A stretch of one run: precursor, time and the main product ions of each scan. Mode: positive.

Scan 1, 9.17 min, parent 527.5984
# m/z	相対強度
126.979	70
226.943	83
254.999	69
309.984	70
325.973	67
328.057	66
379.918	59
483.919	84
525.288	100
525.332	80

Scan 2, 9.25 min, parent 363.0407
# m/z	相対強度
90.977	17
173.076	17
226.948	100
227.956	18
228.952	14
258.829	16
265.135	14
296.912	14
361.102	22
361.241	19

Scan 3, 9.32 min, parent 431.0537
# m/z	相対強度
158.962	37
226.946	100
294.935	27
294.974	19
296.994	20
362.925	82
427.946	20
428.236	23
429.232	21
429.319	22

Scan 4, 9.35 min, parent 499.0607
# m/z	相対強度
226.949	100
294.936	18
305.002	11
324.992	10
336.985	10
362.920	26
389.195	11
457.362	10
458.343	11
496.304	10

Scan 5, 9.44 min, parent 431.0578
# m/z	相対強度
158.958	17
195.782	10
226.948	100
294.956	11
311.277	12
312.289	10
361.099	9
429.161	12
429.214	9
429.323	19

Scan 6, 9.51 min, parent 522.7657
# m/z	相対強度
130.097	59
135.008	67
216.936	63
226.953	62
298.341	100
317.083	57
335.287	59
383.347	57
455.169	60
498.931	73

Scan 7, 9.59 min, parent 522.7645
# m/z	相対強度
204.978	100
216.874	90
231.928	68
298.183	72
298.345	75
310.828	72
320.851	72
320.896	70
517.994	92
519.331	82

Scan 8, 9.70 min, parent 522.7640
# m/z	相対強度
135.002	78
184.214	82
193.085	98
220.054	95
221.115	100
268.948	85
270.311	80
286.959	76
298.361	76
299.348	78

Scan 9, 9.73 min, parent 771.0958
# m/z	相対強度
134.997	25
226.948	100
362.930	26
430.912	31
498.898	36
634.871	40
634.961	24
704.653	35
713.934	34
744.154	27

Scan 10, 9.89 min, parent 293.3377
# m/z	相対強度
94.065	11
122.098	12
143.127	10
158.961	11
160.131	100
199.106	14
221.103	10
226.948	21
273.217	11
273.226	13

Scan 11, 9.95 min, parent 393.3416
# m/z	相対強度
135.017	100
191.038	91
191.061	83
209.111	93
242.937	65
247.189	78
323.273	85
327.915	87
391.055	82
391.189	67

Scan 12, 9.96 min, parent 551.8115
# m/z	相対強度
287.146	73
298.345	100
356.249	73
418.918	99
477.120	89
485.778	77
546.472	77
547.715	76
548.586	73
549.883	81

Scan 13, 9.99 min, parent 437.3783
# m/z	相対強度
130.918	76
157.158	47
234.076	55
270.971	67
270.994	34
320.850	69
369.095	62
396.332	71
406.233	66
435.070	100

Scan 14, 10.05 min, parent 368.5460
# m/z	相対強度
140.926	43
172.951	46
232.896	46
267.799	60
297.918	42
302.687	49
316.856	38
324.325	100
325.313	57
325.338	49

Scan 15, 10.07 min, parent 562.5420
# m/z	相対強度
119.999	82
133.087	71
186.126	76
294.945	71
348.261	100
381.285	67
436.993	74
456.269	74
518.833	70
559.376	67

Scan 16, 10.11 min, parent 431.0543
# m/z	相対強度
94.916	17
226.950	100
227.955	23
243.227	19
252.873	18
321.975	14
361.297	15
396.820	18
429.065	20
429.172	15

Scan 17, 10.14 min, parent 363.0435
# m/z	相対強度
118.847	21
156.983	29
157.051	10
157.078	14
158.964	70
180.961	35
226.946	100
229.165	26
282.176	16
361.148	58

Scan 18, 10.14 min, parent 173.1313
# m/z	相対強度
131.055	80
143.075	100
146.093	84
147.991	49
158.087	58
158.110	82

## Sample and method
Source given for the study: Homo sapiens
Instrument: maXis
Title: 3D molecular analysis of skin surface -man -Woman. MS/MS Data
